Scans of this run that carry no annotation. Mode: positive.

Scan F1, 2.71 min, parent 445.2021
M/Z,INTENSITY
153.1616,96
183.1179,91
191.0198,264
193.0919,268
197.0536,90
203.0541,139
206.8960,572
211.0353,97
215.0544,708
225.2834,142
237.2228,144
245.0586,999
253.1613,425
254.1292,499
260.9925,529
275.1211,902
276.0724,771
295.3444,112
297.1129,444
309.0646,121
311.2070,170
313.2619,173
315.2247,105
327.2592,265
329.2348,163
345.1001,262
363.0463,754
363.9795,263
371.2418,278
385.1705,505
386.9229,110
399.2270,137
413.1654,423
427.1955,112
428.4944,131
429.1455,303

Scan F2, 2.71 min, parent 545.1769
M/Z,INTENSITY
209.9294,21
297.2180,35
307.1088,292
313.1109,27
328.8925,21
345.1731,31
357.3194,21
369.3354,24
375.1441,42
381.0664,52
399.1443,43
421.0518,33
462.9554,999
464.1386,101
469.2236,201
471.3377,30
485.2650,84
486.1573,69
487.2831,36
499.3028,22
528.2741,22
531.1216,26

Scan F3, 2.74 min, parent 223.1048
M/Z,INTENSITY
126.9539,999
127.9935,532
141.0102,33
141.9957,76
143.0260,28
153.8907,58
165.0144,74
165.9759,90
167.0371,142
177.0840,21
190.9787,767
193.0634,49
205.2212,23

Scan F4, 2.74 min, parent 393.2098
M/Z,INTENSITY
154.0439,20
155.1451,25
193.0076,196
209.0862,21
223.0471,999
229.0047,70
238.1596,49
293.0241,33
305.2018,22
307.0670,89
308.1064,38
310.9696,50
318.1349,23
319.2172,27
333.1234,37
334.1615,64
334.9218,27
347.1304,30
361.1135,66
375.1723,93

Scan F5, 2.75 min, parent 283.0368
M/Z,INTENSITY
89.1254,112
122.0143,22
127.1108,35
133.1182,66
136.1191,50
150.1055,38
151.1308,35
177.1457,204
193.9784,50
195.0895,26
201.0023,20
205.0891,999
208.1432,914
209.1215,103
213.0656,39
215.0729,85
217.9736,192
220.1570,688
223.0610,57
225.2313,38
227.0778,92
240.0980,950
241.1229,360
242.1384,26
247.1887,70
251.1946,195
255.0868,47
265.1891,134
266.0275,27

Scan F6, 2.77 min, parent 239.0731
M/Z,INTENSITY
126.9755,999
140.9768,53
142.0583,43
144.0042,356
147.9868,22
166.0137,250
167.1446,137
168.0396,538
183.0405,24
191.0420,60
193.9908,34
211.0325,670
212.0485,62
222.0606,82

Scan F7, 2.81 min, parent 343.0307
M/Z,INTENSITY
129.0413,132
148.8570,169
150.0116,44
155.1200,120
181.0367,107
185.1426,254
195.1489,379
211.1811,176
217.1469,71
223.2852,45
225.0328,464
240.1930,142
243.0468,259
253.0244,144
254.2504,284
255.1683,468
261.0958,242
268.1706,860
269.0374,140
274.1152,55
281.1860,62
283.2063,324
285.1979,267
297.1929,139
300.8631,127
311.1373,999
312.9583,70
325.2157,872

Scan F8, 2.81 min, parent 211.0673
M/Z,INTENSITY
126.9864,220
148.0539,66
165.9840,701
168.0092,999
183.0685,44
190.9634,160
192.0305,24
193.1311,162
194.0702,188

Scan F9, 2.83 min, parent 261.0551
M/Z,INTENSITY
89.9053,70
105.9552,65
179.0930,269
202.9795,105
204.9887,999
232.9650,77

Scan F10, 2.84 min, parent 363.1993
M/Z,INTENSITY
143.1679,141
164.9912,83
167.1965,59
181.1912,42
193.0645,999
224.8980,376
229.0988,123
231.2104,77
238.0803,208
239.1716,130
263.0438,71
275.2550,249
287.0480,177
288.2226,59
299.2683,98
301.1787,508
307.1648,140
309.2670,62
315.2063,177
317.1971,109
327.2726,460
332.0033,185
345.3855,523

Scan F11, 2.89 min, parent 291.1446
M/Z,INTENSITY
85.1043,168
93.9962,32
110.9910,142
123.8550,28
140.9171,784
142.1743,20
156.9712,74
159.0370,98
165.1201,57
173.0591,135
177.1573,35
179.1588,37
185.1535,999
206.1079,36
216.0685,279
220.1320,39
221.2599,344
222.1095,58
231.2196,26
233.1648,186
237.2579,32
243.0905,78
244.2307,21
244.9555,74
248.1444,168
249.2147,291
258.0829,44
259.2925,228
260.0801,100
262.2960,52
273.2179,319
274.1997,193

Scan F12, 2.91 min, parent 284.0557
M/Z,INTENSITY
88.9647,64
113.0606,35
140.0843,31
190.2422,69
204.9908,999
206.1486,35
208.1901,460
209.1286,243
220.1334,351
221.0549,65
222.2510,54
252.2804,28
267.0943,66

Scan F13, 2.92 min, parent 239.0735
M/Z,INTENSITY
126.9245,999
141.0227,64
142.0241,25
143.9540,360
148.0593,23
165.9657,184
166.9922,101
168.0081,551
169.0725,25
183.0665,41
190.9742,67
193.9952,34
210.9912,670
212.0349,107
222.0121,76

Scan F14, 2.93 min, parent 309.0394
M/Z,INTENSITY
169.0458,33
170.0493,58
220.0682,149
221.0717,478
222.0756,64
238.0788,166
239.0821,613
240.0850,111
290.1043,69
291.1055,15
309.0400,999

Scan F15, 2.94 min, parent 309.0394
M/Z,INTENSITY
101.0971,29
117.0466,290
175.1105,461
193.1275,98
220.0312,102
221.0765,228
222.0905,221
233.0369,229
234.2198,70
238.2125,297
239.0586,999
240.0685,458
248.1373,32
249.2928,22
251.2196,131
277.1011,57
289.3075,126
290.1591,493
291.1502,534

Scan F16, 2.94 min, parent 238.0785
M/Z,INTENSITY
126.9688,999
141.0576,38
142.0128,29
144.0471,273
148.0494,41
165.9749,207
167.1917,103
168.0082,422
169.1053,36
191.2083,71
194.0218,48
211.0271,625
212.0495,59
222.0953,128

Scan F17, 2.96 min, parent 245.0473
M/Z,INTENSITY
80.8807,31
101.0450,63
110.9130,23
123.0331,83
130.9891,21
135.0129,53
139.1779,82
144.0763,97
153.1583,30
154.0952,63
157.0856,20
171.0506,137
180.9224,76
187.9585,130
189.2110,40
203.0840,177
207.9762,31
210.1075,63
213.0511,399
215.0079,31
217.1101,85
227.0589,999
228.2466,49

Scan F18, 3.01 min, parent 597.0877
M/Z,INTENSITY
309.0471,923
310.0762,111
311.0394,999

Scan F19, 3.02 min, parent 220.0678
M/Z,INTENSITY
75.0797,46
134.9984,77
139.9692,54
173.0089,208
177.0901,166
185.0399,78
190.2396,107
203.2161,999

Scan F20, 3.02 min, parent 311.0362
M/Z,INTENSITY
94.9526,17
131.1165,17
141.8321,18
204.0630,16
222.0718,24
235.2866,15
236.1618,95
241.0856,25
279.1687,159
299.8816,20
311.0371,999

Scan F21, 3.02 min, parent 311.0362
M/Z,INTENSITY
97.0206,63
109.0791,57
121.0886,125
123.0499,91
128.0565,121
129.0003,60
131.0889,63
137.1743,140
149.1792,106
150.9192,117
152.1729,49
176.0857,50
185.0124,61
189.2144,243
191.1537,210
205.1274,195
209.2408,237
211.1383,92
212.9289,241
218.7885,60
221.1761,51
225.0924,58
236.2542,649
237.1618,51
241.1027,179
242.1825,69
250.1012,43
251.1740,650
253.2169,547
265.3101,210
275.1869,77
278.2363,191
279.2438,988
292.1066,138
293.1972,999
294.2917,279

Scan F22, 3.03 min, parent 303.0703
M/Z,INTENSITY
259.0635,28
260.0667,171
261.0600,999
303.0708,606

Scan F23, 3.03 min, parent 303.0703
M/Z,INTENSITY
258.9373,22
260.0599,57
261.0771,999
285.3489,39

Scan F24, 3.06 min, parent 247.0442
M/Z,INTENSITY
112.9897,41
123.9805,999
137.0170,60
159.0650,28
169.0279,42
173.1906,68
175.1050,45
177.0895,30
187.0502,100
189.1696,73
203.1162,61
205.1193,45
215.1949,444
229.0329,136

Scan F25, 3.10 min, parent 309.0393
M/Z,INTENSITY
169.0456,18
170.0491,32
220.0682,71
221.0715,233
222.0752,37
238.0786,81
239.0820,326
240.0850,54
245.0444,7
290.1034,28
309.0398,999

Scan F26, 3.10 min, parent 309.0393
M/Z,INTENSITY
102.9432,22
115.1576,35
130.1247,20
175.2058,76
176.1390,26
177.0159,34
197.1830,39
209.0514,39
218.2667,54
219.2102,28
221.1498,205
222.1291,79
238.0636,184
239.1302,999
240.1059,440
251.2557,40
259.1461,24
277.1310,82
289.6907,97
290.3153,374
291.2669,169
292.1010,40

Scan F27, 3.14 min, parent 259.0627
M/Z,INTENSITY
81.1049,44
97.0164,56
99.0007,289
104.0909,77
105.0056,27
125.0321,119
145.0877,88
151.0924,81
153.1108,61
155.0981,179
155.8674,31
156.9840,241
159.0061,127
169.0210,46
171.1044,140
173.0374,968
183.0796,134
193.0301,161
195.1116,59
199.0047,244
201.2242,43
203.1599,225
213.1245,38
215.0995,74
216.0925,73
217.0293,66
222.9401,123
224.0650,44
227.1063,182
229.9767,77
231.1255,170
241.1265,999
241.9991,157
242.9397,85
249.9140,101

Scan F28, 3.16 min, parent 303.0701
M/Z,INTENSITY
259.0633,34
260.0667,198
261.0601,999
303.0708,634

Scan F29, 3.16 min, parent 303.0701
M/Z,INTENSITY
260.1759,108
261.0335,999

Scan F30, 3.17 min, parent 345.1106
M/Z,INTENSITY
103.0380,34
136.8186,25
143.1844,37
152.9972,64
166.9220,43
168.9238,48
173.1064,96
197.0890,202
198.2411,68
203.2263,32
211.0163,100
217.1645,27
227.2029,104
229.1692,100
231.2518,122
251.1020,69
255.1798,41
269.3058,47
271.1969,27
285.1105,130
302.3514,89
303.2644,53
309.1541,82
313.2108,163
324.6688,121
327.2972,999
328.3652,242
329.0040,26
338.9011,22

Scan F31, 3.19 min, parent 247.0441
M/Z,INTENSITY
104.8972,37
109.1340,35
124.0602,999
133.0918,65
171.1653,106
177.0102,29
187.8685,65
189.1342,130
205.1563,159
209.0350,44
215.0498,176
229.2878,188

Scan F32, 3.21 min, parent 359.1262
M/Z,INTENSITY
88.0590,92
134.0864,25
149.1434,32
163.0122,59
168.1974,39
171.1814,28
178.1796,36
179.1919,70
181.1863,25
184.2165,104
187.0858,140
208.1967,149
211.0719,65
213.2429,46
215.2313,119
255.3104,166
268.1631,26
271.1436,135
274.0522,52
283.1916,27
284.3374,82
284.9832,42
297.3639,96
298.2090,39
299.3664,236
301.2567,86
312.2053,31
313.2937,291
314.1615,33
317.0312,119
323.3421,102
325.1537,32
327.2171,187
331.3084,157
341.2024,999
342.3036,587

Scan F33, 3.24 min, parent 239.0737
M/Z,INTENSITY
126.9385,999
140.9518,47
142.0151,36
143.9749,348
148.0587,29
163.1114,26
165.9738,250
167.0035,113
168.0057,601
168.9102,30
183.0446,27
191.0591,67
193.9419,59
210.9888,626
211.9236,90
222.0054,80

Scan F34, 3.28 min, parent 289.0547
M/Z,INTENSITY
220.0825,59
222.0749,33
245.0538,30
246.0475,95
247.0468,999
248.0197,109
273.3378,23

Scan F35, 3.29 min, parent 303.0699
M/Z,INTENSITY
259.0636,25
260.0665,153
261.0599,999
303.0705,645

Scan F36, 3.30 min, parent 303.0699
M/Z,INTENSITY
261.1324,999
262.2597,38

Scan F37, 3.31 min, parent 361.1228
M/Z,INTENSITY
99.0641,58
136.8741,176
139.0271,76
155.1269,47
156.9626,23
213.1404,190
217.1833,207
225.2166,50
258.9854,288
263.2341,134
267.1224,50
269.2998,194
272.9320,43
303.1633,295
308.2879,80
308.9407,307
311.1990,55
323.1615,202
325.2040,280
326.1896,69
329.2043,346
343.1811,999
343.9122,339

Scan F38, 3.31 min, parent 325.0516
M/Z,INTENSITY
97.0874,47
109.1482,35
122.9756,107
126.1414,128
137.1568,40
139.1009,77
139.8905,28
162.9142,25
177.0616,49
184.9955,38
193.1544,44
201.0835,43
203.1851,63
209.0615,88
219.2287,41
226.1149,54
237.2006,135
238.0872,39
239.2601,52
248.2271,32
251.1129,97
264.3234,109
265.1006,252
267.1220,71
269.1585,93
278.1619,37
279.2432,143
282.0883,89
283.1054,139
289.0208,100
290.2586,44
293.1920,239
297.1236,81
307.2065,999
315.9533,51
316.8524,113

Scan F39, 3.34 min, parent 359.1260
M/Z,INTENSITY
137.0078,251
206.2539,498
208.0132,199
211.0748,93
227.1133,109
241.1733,83
284.1091,316
285.1957,999
289.0695,436
297.3016,47
301.0068,188
303.1727,49
306.1325,264
316.2634,281
317.1063,348
327.3481,110
328.2745,103
340.3020,421
341.1865,889
342.0748,976
350.7426,371

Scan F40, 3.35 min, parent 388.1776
M/Z,INTENSITY
88.1153,537
127.0446,21
133.9875,46
152.0694,23
163.0728,30
167.0350,22
174.0771,32
181.0024,29
193.1112,36
209.1588,23
234.1899,38
255.1669,39
278.1788,31
290.1062,37
298.2057,774
300.0446,20
302.0824,57
306.1852,36
310.0781,22
315.0980,24
316.1518,22
325.1338,49
328.2573,54
329.0323,126
330.2285,79
331.0694,41
332.2223,84
342.2915,72
345.4137,55
347.0476,59
354.1556,32
356.2852,209
360.1028,27
370.3216,248
371.2071,999
371.9095,30

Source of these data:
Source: Homo sapiens
Instrument: LTQ Velos ETD
Method: lipidomics LC-MS/MS positive mode
Clinical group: undiagnosed disease patient or family member
Material: cerebrospinal fluid
Study: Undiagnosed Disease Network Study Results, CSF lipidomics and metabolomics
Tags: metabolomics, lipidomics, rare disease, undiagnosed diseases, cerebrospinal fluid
